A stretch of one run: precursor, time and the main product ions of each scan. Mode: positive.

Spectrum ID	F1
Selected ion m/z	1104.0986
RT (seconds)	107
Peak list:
181.081;12.6
183.097;100.0
184.103;18.1
345.271;5.8
702.740;6.5
827.105;5.9
827.780;6.7
854.690;5.0
870.414;4.9
915.385;5.5
938.781;4.7
943.974;12.6
945.711;5.5
985.630;6.7
END

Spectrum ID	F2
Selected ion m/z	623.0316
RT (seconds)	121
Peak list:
245.942;32.3
304.869;25.1
314.018;28.5
325.051;32.8
353.951;40.4
368.964;40.4
376.803;29.4
470.895;29.8
496.888;40.0
507.094;25.5
520.263;27.7
520.870;38.3
525.896;25.1
540.003;100.0
544.974;29.8
551.518;45.1
623.026;76.6
END

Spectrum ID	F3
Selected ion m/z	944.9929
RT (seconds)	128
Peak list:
143.105;13.6
239.125;16.4
289.927;11.2
407.412;14.8
842.428;12.0
846.396;12.4
902.007;14.6
945.004;100.0
END

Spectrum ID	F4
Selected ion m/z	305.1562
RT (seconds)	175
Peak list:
109.067;6.7
110.057;7.4
111.047;9.4
123.078;7.5
129.069;7.9
131.076;9.8
137.060;9.2
158.082;9.1
160.062;7.3
163.046;7.6
165.055;9.2
171.014;7.2
176.935;6.7
182.062;11.6
198.042;13.1
203.016;7.4
215.056;15.4
217.041;8.9
222.076;10.2
225.039;7.4
225.097;8.0
238.996;7.9
254.046;7.4
272.089;10.0
279.148;10.2
285.009;7.6
302.085;6.8
305.156;100.0
END

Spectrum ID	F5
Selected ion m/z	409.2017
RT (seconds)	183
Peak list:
82.981;9.8
101.061;9.3
122.031;8.1
154.062;11.3
163.037;9.3
188.032;8.5
199.068;8.8
204.095;9.1
207.058;8.2
209.074;8.2
217.105;9.2
219.072;8.7
237.110;9.0
239.017;8.4
241.034;10.9
247.078;8.4
265.125;9.4
282.905;8.2
294.138;7.9
317.076;8.5
327.096;8.3
332.907;10.0
342.231;7.7
365.147;10.3
391.196;100.0
392.200;18.7
393.207;13.1
409.202;56.0
END

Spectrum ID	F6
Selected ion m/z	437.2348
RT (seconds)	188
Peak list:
84.081;5.7
127.102;5.6
137.061;14.0
153.026;5.4
154.064;7.3
157.013;5.1
161.055;6.1
187.070;5.2
206.052;7.8
215.053;4.7
229.089;5.7
243.046;4.8
243.101;5.0
251.124;11.7
261.059;11.3
269.789;6.5
271.104;5.2
272.090;5.4
310.018;4.9
334.167;6.5
335.122;6.2
346.069;4.6
348.979;5.8
356.854;4.4
361.074;6.2
379.119;5.1
421.279;4.8
437.234;100.0
END

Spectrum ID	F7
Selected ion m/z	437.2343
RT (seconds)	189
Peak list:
97.041;3.9
98.977;4.8
116.066;4.0
147.100;7.4
177.095;5.4
193.082;5.6
225.082;6.0
226.086;4.4
227.074;3.5
243.057;5.5
246.045;5.1
251.126;16.4
255.982;4.7
258.064;3.5
265.147;3.7
271.083;5.9
272.042;3.7
291.109;3.6
295.080;3.9
298.988;4.5
325.019;4.4
332.150;3.6
344.096;4.0
377.927;5.6
391.194;3.6
397.093;4.4
435.218;8.2
437.233;100.0
END

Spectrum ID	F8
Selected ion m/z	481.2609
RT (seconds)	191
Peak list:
141.089;6.8
145.066;5.2
147.044;4.6
177.017;4.8
185.092;5.7
187.067;5.1
212.076;5.6
235.095;9.1
237.105;6.1
238.114;4.9
255.039;4.6
257.073;5.5
265.110;8.1
267.163;8.6
272.095;8.5
317.015;4.9
320.110;6.0
324.097;5.0
335.110;5.0
358.968;4.7
363.028;5.4
364.995;4.6
377.900;5.4
395.115;6.7
417.882;4.7
455.433;6.8
460.954;4.9
481.257;100.0
END

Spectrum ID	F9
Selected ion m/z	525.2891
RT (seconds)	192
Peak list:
151.113;6.9
181.050;6.5
220.202;6.5
221.075;11.0
252.113;6.5
261.042;7.3
279.125;12.3
281.141;26.0
283.048;7.9
283.119;9.0
283.151;13.0
284.156;9.6
287.056;7.4
295.906;9.2
299.101;8.8
300.054;7.2
316.949;6.6
332.106;6.7
333.132;9.9
334.946;6.9
346.098;7.5
347.091;8.3
352.082;6.8
385.962;6.5
423.118;10.4
465.131;6.7
505.219;8.9
525.286;100.0
END

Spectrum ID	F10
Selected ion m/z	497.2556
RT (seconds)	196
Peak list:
149.058;6.2
196.043;6.8
207.020;5.7
211.026;5.7
229.084;6.7
249.101;5.6
253.101;5.9
267.158;8.7
269.065;9.0
279.120;5.7
281.135;10.2
283.152;8.2
297.155;5.6
318.272;6.2
319.094;7.0
319.134;7.0
332.001;7.1
364.140;5.6
365.979;6.6
379.177;6.4
395.488;5.8
437.230;15.9
453.204;8.5
461.197;6.9
479.246;44.8
480.247;9.1
495.246;13.6
497.252;100.0
END

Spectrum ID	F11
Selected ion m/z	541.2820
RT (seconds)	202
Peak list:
141.135;5.2
173.052;4.8
191.077;4.8
193.094;6.0
220.091;5.1
255.160;5.3
277.099;4.9
281.052;4.8
283.151;10.2
285.069;5.0
295.113;11.0
297.127;5.2
297.190;5.3
309.164;9.0
325.147;5.5
337.114;5.0
339.112;6.3
345.025;4.7
386.468;6.9
479.195;10.1
480.480;5.4
481.257;9.4
497.229;10.7
498.228;5.2
523.269;29.8
524.271;15.9
539.176;11.5
541.281;100.0
END

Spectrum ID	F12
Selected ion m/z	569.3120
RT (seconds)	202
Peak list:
107.085;4.0
109.064;3.7
149.132;5.7
155.070;3.9
181.048;5.9
193.078;5.0
209.117;7.5
219.047;4.7
239.056;4.2
249.111;7.2
250.112;8.5
261.052;3.6
267.152;6.1
281.136;4.7
308.146;3.6
323.147;11.5
324.148;3.9
325.158;3.6
335.088;5.7
379.154;4.0
400.051;4.8
425.919;3.7
436.958;5.1
463.134;3.9
503.488;4.1
531.640;3.8
549.394;4.5
569.311;100.0
END

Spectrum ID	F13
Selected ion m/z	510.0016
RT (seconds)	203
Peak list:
127.077;5.2
136.995;6.5
155.029;6.0
183.078;5.6
221.107;5.1
251.124;5.8
265.142;13.9
267.155;100.0
268.163;8.7
281.137;16.7
283.120;7.4
283.150;7.4
285.161;5.0
294.148;7.4
309.131;7.2
320.144;6.4
322.080;5.5
331.068;11.5
361.069;5.4
373.077;5.7
432.954;6.3
440.125;5.1
451.497;9.7
460.229;5.1
480.486;12.1
498.046;5.1
503.681;6.0
508.017;5.3
END

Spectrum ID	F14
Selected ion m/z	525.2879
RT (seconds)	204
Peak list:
85.027;3.0
97.066;2.9
109.103;2.2
149.069;2.3
181.058;3.3
202.054;2.6
209.079;2.7
219.104;2.2
244.092;3.0
267.155;19.1
268.156;5.5
271.097;2.3
277.097;3.4
279.115;5.4
281.133;9.5
283.154;3.5
292.072;2.3
293.129;2.4
298.947;2.2
316.985;2.2
317.083;3.6
327.065;2.4
339.193;2.5
379.129;2.8
381.105;2.6
381.137;2.3
434.965;2.3
525.283;100.0
END

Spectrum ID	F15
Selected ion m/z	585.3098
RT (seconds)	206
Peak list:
164.922;6.5
181.052;15.6
193.072;6.8
251.121;5.4
263.073;6.0
285.118;6.6
295.144;5.9
297.128;8.1
303.050;5.8
308.060;5.7
318.015;5.3
318.090;7.0
325.204;11.8
341.089;7.0
341.189;11.0
345.037;5.7
367.169;7.9
384.910;6.6
462.062;7.2
486.837;7.7
494.084;6.0
525.290;14.2
525.328;6.3
541.255;6.3
567.302;28.2
568.299;8.1
583.301;8.8
585.310;100.0
END

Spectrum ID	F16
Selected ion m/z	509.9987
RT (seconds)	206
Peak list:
149.060;12.0
176.916;14.9
207.107;19.3
215.138;14.4
225.103;13.0
237.097;12.2
251.125;12.0
265.100;14.8
265.139;44.1
266.144;16.9
267.119;14.8
267.155;100.0
268.160;30.1
269.141;13.4
271.119;13.1
281.130;16.3
289.109;11.8
331.369;12.2
395.484;28.1
396.486;12.2
424.486;18.7
443.485;14.8
479.250;18.5
482.437;12.1
489.982;12.4
498.989;16.0
507.238;11.8
507.488;12.1
END

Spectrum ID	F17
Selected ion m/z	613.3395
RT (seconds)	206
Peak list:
205.127;6.1
243.086;6.0
267.147;5.2
297.081;4.8
299.134;8.5
317.087;5.0
321.051;5.2
325.179;4.8
326.942;5.7
343.103;5.3
353.043;5.9
353.192;5.6
369.175;5.1
375.729;5.2
383.119;4.9
388.056;4.8
435.139;4.8
458.196;5.4
459.086;4.8
464.920;5.3
491.975;5.9
498.921;6.2
500.045;5.0
511.459;5.0
536.986;5.3
564.966;5.1
565.552;5.3
613.343;100.0
END

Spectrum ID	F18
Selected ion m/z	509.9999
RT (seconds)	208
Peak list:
181.047;6.6
183.100;7.0
209.115;10.1
235.086;7.1
249.064;5.7
253.124;5.9
265.136;14.4
267.118;17.3
267.155;100.0
268.164;6.2
278.139;7.8
280.137;7.1
281.137;17.2
283.149;7.2
293.135;7.6
309.128;5.7
315.123;6.1
321.123;6.1
325.092;6.3
395.480;5.7
397.761;5.8
406.980;5.6
410.711;5.7
449.208;6.2
451.502;6.1
480.479;16.3
498.504;6.8
507.500;8.9
END

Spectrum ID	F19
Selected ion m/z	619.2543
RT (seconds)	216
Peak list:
149.060;5.6
181.049;8.5
189.044;9.5
298.056;6.3
307.044;6.1
311.147;22.4
323.144;7.0
328.125;7.6
331.105;6.5
340.114;6.7
349.113;12.1
353.198;7.1
367.193;6.3
377.035;5.5
425.057;5.8
432.857;7.1
443.071;5.8
455.134;7.8
473.197;43.5
479.984;5.7
515.101;7.2
516.288;5.6
557.266;8.4
559.237;5.8
578.059;8.4
593.277;6.4
616.352;20.6
619.258;100.0
END

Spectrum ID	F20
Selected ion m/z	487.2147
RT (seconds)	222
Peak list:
150.098;7.0
151.036;11.7
181.049;16.2
181.120;8.2
182.051;13.6
182.988;7.5
183.119;8.2
224.063;7.6
237.022;10.8
245.053;8.6
247.101;14.5
255.035;8.7
267.042;7.3
267.154;27.1
269.121;7.9
283.118;11.0
285.994;7.1
301.124;9.8
303.045;7.2
329.114;10.7
335.099;12.0
343.142;9.8
346.029;7.2
355.167;9.1
359.078;8.9
365.140;7.6
414.027;7.1
487.215;100.0
END

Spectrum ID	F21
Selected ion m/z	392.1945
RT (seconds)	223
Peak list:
84.962;8.4
105.008;8.3
125.059;8.1
137.059;9.4
149.024;11.9
149.060;9.9
151.042;10.5
161.006;9.2
161.034;13.1
171.028;7.8
187.068;8.2
193.083;16.7
195.071;7.8
199.062;7.8
199.108;10.0
204.112;9.9
215.027;25.0
217.082;9.3
223.105;7.7
247.078;14.0
257.054;8.9
260.149;100.0
272.852;8.4
273.097;10.0
283.125;8.6
299.119;8.2
303.057;9.2
303.082;8.9
END

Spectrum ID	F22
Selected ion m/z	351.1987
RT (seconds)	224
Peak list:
89.074;16.1
114.041;12.7
125.094;14.7
135.117;14.4
153.006;13.0
157.037;14.3
160.042;100.0
161.044;17.9
176.038;13.9
181.050;32.0
185.154;13.3
197.011;14.1
202.049;15.6
211.085;13.3
213.081;15.6
223.080;13.9
244.064;13.0
263.894;13.1
281.003;18.9
287.079;15.3
291.085;19.3
293.105;18.8
293.137;18.8
305.137;13.2
307.149;15.4
311.115;21.8
335.179;13.1
349.165;30.3
END

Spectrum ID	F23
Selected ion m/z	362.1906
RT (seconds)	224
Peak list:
97.029;31.5
105.036;23.5
133.089;22.3
143.104;23.5
147.046;19.7
148.037;20.9
159.004;32.1
163.073;36.1
167.065;35.1
168.081;21.7
179.004;19.9
181.049;100.0
185.041;19.5
187.938;22.5
205.036;32.9
208.100;32.7
215.018;35.3
221.135;32.9
233.016;23.5
233.072;23.9
240.108;28.7
241.082;24.7
247.085;37.1
265.074;22.3
276.075;24.3
283.188;27.3
359.685;46.0
360.177;28.7
END

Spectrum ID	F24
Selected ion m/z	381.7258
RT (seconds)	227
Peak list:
99.043;24.4
105.033;24.7
108.031;24.9
133.081;51.1
160.989;33.2
174.074;22.2
177.057;26.9
177.110;100.0
185.033;24.9
197.015;26.6
202.057;29.7
215.023;30.6
219.100;22.9
221.139;35.0
227.108;26.4
237.875;24.0
250.115;37.9
251.077;45.6
262.123;60.3
265.137;53.3
267.122;41.6
271.133;26.2
303.107;23.3
323.162;23.8
362.202;22.9
363.193;37.7
365.199;22.9
380.213;24.9
END

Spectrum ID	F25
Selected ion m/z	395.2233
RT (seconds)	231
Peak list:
83.052;36.0
128.982;46.7
133.088;61.2
149.059;49.6
178.996;43.4
181.050;52.7
193.047;64.9
197.009;49.3
199.044;43.9
215.021;100.0
217.087;38.8
225.025;38.0
225.056;53.8
225.142;46.7
229.052;59.5
237.028;73.4
245.100;45.9
269.026;63.4
278.118;40.8
283.084;46.5
293.131;37.7
314.102;36.0
333.194;43.9
353.060;35.4
354.083;43.9
380.185;43.1
393.120;36.6
393.189;97.1
END

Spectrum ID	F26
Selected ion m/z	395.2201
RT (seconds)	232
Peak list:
133.083;34.8
143.106;22.7
145.053;26.6
155.062;26.4
167.065;25.4
173.059;34.6
181.054;29.3
187.071;26.4
194.130;23.9
197.015;26.2
199.044;23.1
204.097;25.6
205.086;50.9
205.125;21.7
215.027;30.1
223.095;31.1
225.069;28.8
233.081;25.0
240.089;25.0
246.956;25.2
255.105;24.3
265.082;23.5
281.122;24.1
285.135;21.9
296.079;24.1
297.105;34.4
321.172;27.2
393.187;100.0
END

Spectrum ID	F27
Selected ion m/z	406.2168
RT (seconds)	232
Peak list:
120.079;10.0
123.046;12.4
133.054;13.1
133.085;14.3
167.070;11.3
174.075;10.1
181.089;11.1
193.161;12.6
195.136;15.7
207.096;11.4
240.079;10.7
242.082;16.2
249.061;12.7
251.080;13.8
268.097;10.4
272.150;100.0
273.157;39.6
275.036;9.9
275.080;10.8
281.108;12.6
293.072;11.1
373.195;12.1
387.178;18.5
389.192;10.3
391.201;16.6
403.710;33.3
404.211;11.7
406.212;50.8
END

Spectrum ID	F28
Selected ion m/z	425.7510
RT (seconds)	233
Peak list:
89.060;100.0
133.066;26.9
133.090;55.4
144.078;40.9
174.077;31.4
177.111;90.8
181.043;29.2
181.061;35.1
183.070;25.3
209.085;29.2
217.107;34.5
221.140;50.3
229.074;27.1
232.064;32.2
239.145;37.4
240.110;57.7
242.172;24.2
251.123;28.3
263.078;30.0
266.092;24.4
272.002;25.9
283.175;65.5
312.193;29.8
403.206;31.8
423.187;25.3
423.235;32.4
424.197;34.3
424.248;33.1
END

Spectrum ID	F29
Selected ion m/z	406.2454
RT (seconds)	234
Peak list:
89.063;7.3
133.085;4.9
152.028;3.8
156.037;4.3
165.068;4.4
173.068;4.1
177.111;6.2
183.064;5.2
191.064;4.7
207.133;4.0
215.021;5.0
217.065;4.5
221.142;5.0
227.078;4.3
230.065;5.4
231.022;3.8
235.087;4.7
240.083;5.0
240.129;4.0
269.079;5.1
272.149;100.0
273.147;13.8
287.109;5.6
300.983;4.2
307.152;3.8
351.038;3.9
382.104;3.9
404.203;9.7
END

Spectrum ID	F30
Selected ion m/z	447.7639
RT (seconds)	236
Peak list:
89.063;21.7
123.080;15.2
131.002;14.8
133.085;100.0
144.079;29.8
176.091;18.6
177.112;36.3
191.100;15.3
195.118;23.5
207.136;18.7
218.110;18.2
221.139;14.9
230.098;14.9
239.152;15.7
259.096;20.6
263.082;18.9
265.161;23.3
277.132;19.3
283.174;20.3
285.093;15.7
291.059;18.9
296.072;28.5
296.861;16.3
319.674;18.6
327.102;25.1
333.184;15.2
371.101;15.0
415.166;16.7
END

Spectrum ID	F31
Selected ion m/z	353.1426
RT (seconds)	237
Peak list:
98.976;20.5
107.049;64.8
108.056;8.1
134.998;9.1
158.997;27.3
177.007;21.1
185.044;29.9
192.089;9.3
195.017;8.0
219.020;12.2
225.040;19.9
229.095;15.8
247.100;11.6
259.091;18.2
263.082;16.3
263.114;9.7
268.096;24.2
291.094;29.4
292.087;10.5
293.129;7.2
295.150;9.0
309.101;15.2
310.109;7.4
333.162;17.7
335.222;19.6
336.217;11.7
351.177;100.0
351.211;37.1
END

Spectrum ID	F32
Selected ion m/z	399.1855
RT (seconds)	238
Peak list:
93.068;3.5
137.044;5.7
155.057;4.4
175.081;4.2
191.075;10.0
192.073;3.5
193.071;18.0
194.069;3.5
203.110;3.1
211.086;39.2
212.084;8.5
213.079;4.6
229.091;100.0
230.095;20.3
231.090;11.5
245.067;4.9
247.101;65.7
248.104;12.7
249.102;14.0
381.175;6.6
399.188;10.5
END

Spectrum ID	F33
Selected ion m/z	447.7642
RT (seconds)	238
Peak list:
89.060;4.9
98.974;4.0
107.050;12.9
133.088;5.0
173.134;4.3
175.091;5.3
177.110;4.9
185.045;15.1
209.069;4.1
216.133;3.8
227.056;4.1
229.092;4.7
233.145;4.6
245.069;4.4
259.092;31.9
260.094;4.4
261.105;7.8
263.082;9.7
263.125;5.4
268.094;100.0
269.096;6.8
279.053;4.5
291.088;9.1
309.100;7.2
344.139;9.8
353.143;6.1
425.236;3.8
445.190;5.3
END

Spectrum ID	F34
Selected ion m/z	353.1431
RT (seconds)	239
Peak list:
98.975;22.1
107.049;100.0
108.051;8.8
116.984;7.8
158.995;48.6
163.028;7.4
177.008;34.9
178.070;10.8
185.047;42.6
187.114;7.9
189.020;8.9
195.016;16.8
207.033;11.7
209.062;8.6
225.042;21.7
258.082;7.7
259.091;23.3
260.090;8.6
268.093;34.9
291.089;58.0
309.102;20.4
310.109;11.1
333.182;8.4
335.215;28.1
336.224;8.9
351.144;9.6
351.179;62.2
351.215;32.2
END

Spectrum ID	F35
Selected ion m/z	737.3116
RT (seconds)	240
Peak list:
81.071;6.4
211.107;7.1
299.157;7.7
305.196;6.8
317.171;6.8
327.129;7.0
335.180;6.5
369.223;8.4
394.233;6.9
395.156;6.7
397.201;7.4
407.207;10.6
417.174;13.0
421.188;10.0
462.140;7.3
467.250;7.1
491.260;7.8
495.251;6.6
497.677;8.9
498.198;100.0
498.699;50.4
499.211;22.3
499.705;15.6
501.210;16.1
502.221;6.8
549.155;9.1
627.725;7.5
629.182;12.7
END

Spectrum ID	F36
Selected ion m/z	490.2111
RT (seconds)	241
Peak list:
89.060;24.6
117.093;12.6
133.084;100.0
134.087;11.7
153.093;15.0
177.073;14.6
177.112;43.5
187.108;13.1
188.103;12.3
196.091;10.9
210.114;11.0
221.139;23.3
239.147;18.6
251.119;10.7
260.106;20.2
261.102;14.4
263.080;18.3
277.104;17.3
283.086;11.8
283.176;22.1
309.187;20.1
318.117;13.0
382.669;10.7
419.216;14.9
433.192;11.9
487.222;23.3
487.272;12.2
487.763;14.4
END

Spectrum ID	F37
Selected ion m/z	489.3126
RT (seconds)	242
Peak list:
89.060;30.6
107.047;22.0
131.067;38.6
133.084;100.0
147.040;18.7
155.102;19.8
177.111;74.4
188.107;34.8
199.063;19.8
203.020;20.1
209.102;19.4
233.078;40.5
248.118;19.4
275.707;21.4
279.121;31.0
279.164;27.1
281.128;32.6
282.182;24.5
283.173;18.3
327.215;21.8
360.143;20.9
364.006;19.6
371.136;21.8
371.219;19.6
381.195;18.5
397.244;18.5
400.167;21.1
428.273;21.2
END

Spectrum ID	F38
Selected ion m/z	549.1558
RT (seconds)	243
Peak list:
136.069;9.6
149.058;9.8
181.048;18.4
183.047;11.4
207.070;9.1
215.020;10.7
233.074;40.9
259.095;12.9
269.063;10.7
281.179;9.9
300.059;10.1
307.081;10.1
310.015;8.1
325.091;8.4
337.106;36.5
337.161;18.5
337.199;20.3
338.107;25.4
338.209;10.4
339.139;12.8
339.170;15.2
341.101;11.5
365.017;8.0
394.120;8.6
502.248;9.8
516.793;8.9
537.779;8.2
549.152;100.0
END

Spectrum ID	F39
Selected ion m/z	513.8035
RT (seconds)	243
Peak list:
89.057;42.1
102.065;14.6
107.052;14.7
133.085;100.0
144.076;27.1
146.094;14.3
149.059;29.8
175.095;15.3
177.112;82.5
181.050;49.4
188.102;38.5
199.119;14.2
219.118;24.5
232.127;15.2
233.076;98.9
239.147;15.1
265.163;22.8
283.175;26.7
285.067;25.4
303.090;29.9
303.124;28.7
305.133;52.7
306.136;25.4
307.120;27.1
307.148;29.5
307.187;47.9
315.168;17.7
512.234;16.2
END

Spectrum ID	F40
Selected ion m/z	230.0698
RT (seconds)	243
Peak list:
105.034;100.0
106.037;13.1
149.059;52.1
150.062;11.0
160.990;13.4
163.030;5.2
179.002;20.0
184.003;3.5
197.012;35.6
198.014;3.4
202.012;3.4
215.022;79.3
216.024;9.4
219.014;3.2
END

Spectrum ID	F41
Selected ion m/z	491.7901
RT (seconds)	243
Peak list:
107.048;32.8
133.065;38.5
133.085;19.2
181.048;100.0
185.080;25.9
230.067;10.5
233.076;56.9
249.044;28.7
251.080;12.4
267.054;40.0
279.072;56.2
279.119;15.3
280.075;14.6
281.065;16.9
281.134;29.1
281.165;10.1
282.140;10.1
283.147;17.7
285.019;12.9
285.062;70.1
287.066;20.1
296.069;22.0
297.148;24.1
303.026;50.1
319.108;10.0
388.107;96.6
459.128;10.0
465.104;14.9
END

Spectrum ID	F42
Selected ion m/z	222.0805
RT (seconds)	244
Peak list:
101.026;3.1
105.033;58.0
106.036;4.6
121.032;3.1
145.013;4.7
147.051;7.0
149.061;10.9
163.019;12.0
165.060;5.8
173.015;4.4
181.035;27.5
182.034;7.9
183.029;3.5
191.077;3.5
199.017;4.5
199.044;100.0
200.046;17.9
201.041;23.3
202.045;3.1
207.053;8.2
208.051;5.9
END

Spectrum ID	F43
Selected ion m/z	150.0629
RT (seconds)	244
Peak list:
77.039;44.1
94.064;4.8
95.046;4.6
105.033;100.0
106.020;4.0
106.036;12.0
107.038;4.2
108.081;4.8
END

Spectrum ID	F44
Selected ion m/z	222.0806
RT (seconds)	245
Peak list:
77.039;3.4
105.033;55.3
105.070;3.3
106.039;5.4
119.034;3.3
121.036;3.9
145.013;3.9
147.049;5.6
149.060;15.7
163.025;8.1
165.059;5.4
173.017;3.5
181.036;22.7
182.037;8.2
183.031;3.8
199.045;100.0
200.046;29.2
201.040;18.6
202.055;4.1
207.048;10.2
END

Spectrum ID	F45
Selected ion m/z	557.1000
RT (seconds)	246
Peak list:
149.057;3.8
197.010;5.2
215.022;8.5
233.080;5.3
249.043;16.1
267.053;29.7
285.062;36.0
286.069;7.1
301.050;5.2
347.012;47.8
347.140;3.1
348.015;6.3
349.012;4.1
349.160;3.3
365.020;100.0
366.022;9.8
367.021;3.1
END

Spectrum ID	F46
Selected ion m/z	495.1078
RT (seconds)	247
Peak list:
107.049;8.5
133.063;6.4
149.058;3.4
151.040;14.5
160.989;8.8
163.027;5.7
178.999;13.7
181.048;20.4
185.078;4.9
191.104;3.8
197.010;22.7
215.021;67.3
216.025;11.9
233.031;7.1
233.078;7.5
249.044;20.2
267.054;75.4
268.056;6.4
282.046;3.4
283.156;3.6
285.023;11.2
285.063;100.0
286.068;13.5
287.017;4.7
303.031;27.3
303.069;3.9
305.027;12.0
459.131;3.4
END

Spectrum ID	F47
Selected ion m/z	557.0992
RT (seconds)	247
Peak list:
133.089;6.6
177.114;3.6
184.073;7.4
197.011;7.4
215.023;8.6
229.073;3.4
233.033;4.6
233.072;5.5
249.043;17.9
267.054;29.9
268.055;5.7
285.064;45.3
286.072;6.1
345.126;4.4
347.011;58.8
348.013;8.4
349.009;4.5
349.195;5.3
365.020;100.0
365.073;3.2
366.020;13.5
367.018;6.6
END

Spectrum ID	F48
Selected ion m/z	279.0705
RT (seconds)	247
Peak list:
95.038;9.2
105.035;25.6
107.050;9.4
109.108;9.2
119.035;23.0
131.056;7.9
145.015;7.9
147.051;13.4
147.979;7.2
160.991;17.4
163.025;8.0
168.150;8.4
172.057;8.1
175.022;8.2
175.076;9.3
181.035;15.4
182.038;10.2
189.037;14.8
197.010;8.3
199.044;100.0
200.048;23.7
201.045;8.1
201.088;8.3
207.052;11.3
212.075;14.4
215.021;21.9
221.093;8.3
225.057;13.3
END

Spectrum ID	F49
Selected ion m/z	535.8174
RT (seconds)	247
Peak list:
124.084;21.7
133.086;96.3
166.086;19.3
181.048;20.8
181.082;18.3
204.103;17.3
230.070;18.3
233.078;100.0
235.096;21.4
243.086;16.7
251.089;17.9
258.093;19.9
263.136;33.6
283.028;26.8
298.056;16.3
323.147;90.9
324.146;28.7
324.182;24.5
325.126;40.4
325.160;53.9
325.188;31.6
326.163;37.2
329.129;19.0
345.163;24.3
378.095;17.4
415.256;24.1
457.008;18.6
533.327;19.3
END

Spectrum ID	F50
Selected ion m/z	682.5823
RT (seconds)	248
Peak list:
105.031;10.1
149.063;15.5
221.071;10.2
222.081;100.0
223.081;53.1
228.106;11.1
233.080;18.7
251.081;19.6
262.897;11.9
285.061;11.5
327.163;12.0
339.135;20.6
340.122;13.2
342.141;10.8
351.212;13.6
443.147;28.1
469.182;15.7
471.032;47.9
471.111;16.0
471.524;16.7
472.536;13.0
473.201;11.8
477.540;11.6
501.159;10.9
569.602;11.6
571.061;10.9
579.094;10.3
585.531;16.2
END

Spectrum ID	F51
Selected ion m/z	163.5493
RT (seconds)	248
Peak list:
77.041;13.5
98.973;7.3
100.989;16.1
101.005;11.5
105.034;100.0
106.036;5.4
112.991;5.4
119.001;13.2
132.970;4.8
134.997;5.6
135.094;8.5
137.008;9.8
137.113;6.5
147.020;4.0
148.021;7.2
152.022;6.2
153.008;5.8
END

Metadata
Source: Homo sapiens
Mass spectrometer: maXis
Study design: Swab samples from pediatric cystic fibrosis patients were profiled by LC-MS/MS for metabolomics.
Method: maXis LC-MS/MS
Clinical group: pediatric cystic fibrosis
Dataset: Pediatric CF samples
Accession: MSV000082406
